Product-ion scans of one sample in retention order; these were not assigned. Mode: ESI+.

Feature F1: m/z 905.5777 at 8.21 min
567.2598 57
595.2507 5
609.2726 3
626.2716 40
627.2803 100
905.5768 72

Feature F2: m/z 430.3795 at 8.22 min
57.0705 1
71.0860 1
85.1016 1
149.0955 1
163.1113 2
164.0831 22
164.1149 1
165.0909 44
166.0941 5
177.0910 2
191.1064 1
205.1225 7
219.1378 1
360.0255 1
430.3798 100

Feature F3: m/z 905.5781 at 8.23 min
567.2598 53
595.2568 4
609.2732 2
626.2729 40
626.3756 2
627.2806 100
905.5768 84

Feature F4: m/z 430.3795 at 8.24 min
57.0706 1
71.0861 1
149.0958 1
163.1117 2
164.0831 23
164.1144 1
165.0909 46
166.0944 5
177.0907 1
191.1062 1
205.1219 8
430.3798 100

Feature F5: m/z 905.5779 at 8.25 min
567.2598 57
595.2520 5
609.2726 3
626.2719 37
627.2803 100
646.3286 2
905.5773 69

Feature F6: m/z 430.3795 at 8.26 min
71.0861 2
136.0883 1
152.0840 1
163.1116 1
164.0831 22
164.1139 1
165.0909 45
166.0943 6
177.0909 2
191.1066 1
205.1222 9
219.1374 1
430.3799 100

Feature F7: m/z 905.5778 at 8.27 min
337.3720 3
493.2233 3
567.2605 51
595.2559 6
609.2701 6
626.2726 43
627.2804 100
745.6765 3
905.5756 78

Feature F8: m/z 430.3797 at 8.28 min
71.0863 1
163.1119 2
164.0831 24
165.0909 44
166.0944 4
177.0903 1
191.1071 1
205.1224 7
219.1381 1
430.3798 100

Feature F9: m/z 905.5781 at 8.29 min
470.7587 2
493.2241 2
500.0467 2
539.2410 2
567.2598 58
569.5250 2
594.8570 2
595.2567 4
609.2731 4
626.2719 43
627.2808 100
798.7509 2
905.5775 82

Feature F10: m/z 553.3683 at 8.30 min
345.2006 100
449.2843 15
505.3468 19

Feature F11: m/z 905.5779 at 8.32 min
125.9749 2
433.9968 2
567.2590 59
595.2532 4
609.2696 4
626.2722 40
627.2803 100
745.6361 4
905.5774 74

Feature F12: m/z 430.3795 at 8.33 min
57.0707 2
71.0862 2
149.0959 1
163.1116 2
164.0831 23
165.0909 45
166.0942 5
191.1073 1
205.1223 8
206.1249 1
219.1368 1
411.3201 1
412.3627 1
430.3799 100

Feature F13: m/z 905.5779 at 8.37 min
133.1141 3
324.9134 2
410.4005 3
564.6033 3
567.2606 54
595.2553 6
626.2721 40
627.2806 100
905.5764 66

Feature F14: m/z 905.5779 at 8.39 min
89.8680 2
109.1506 2
217.9639 2
465.0346 3
499.4885 3
567.2606 54
626.2731 45
627.2799 100
905.5764 72

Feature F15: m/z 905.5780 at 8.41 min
77.9864 2
170.0776 2
429.0027 3
567.2609 59
595.2493 5
609.2650 4
619.9857 3
626.2738 35
627.2808 100
905.5776 63

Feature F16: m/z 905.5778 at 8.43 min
85.8800 3
112.9758 3
189.0537 4
351.9905 3
387.7326 3
567.2603 58
595.2496 6
617.4650 4
626.2722 45
627.2806 100
905.5782 74

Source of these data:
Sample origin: Euphorbia milii var. splendens
Instrument: Orbitrap Fusion
Study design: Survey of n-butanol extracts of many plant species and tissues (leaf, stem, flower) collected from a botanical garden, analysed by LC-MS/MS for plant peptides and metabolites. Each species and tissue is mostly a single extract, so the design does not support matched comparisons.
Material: flower
Setting: botanical garden, adult live plants
Project: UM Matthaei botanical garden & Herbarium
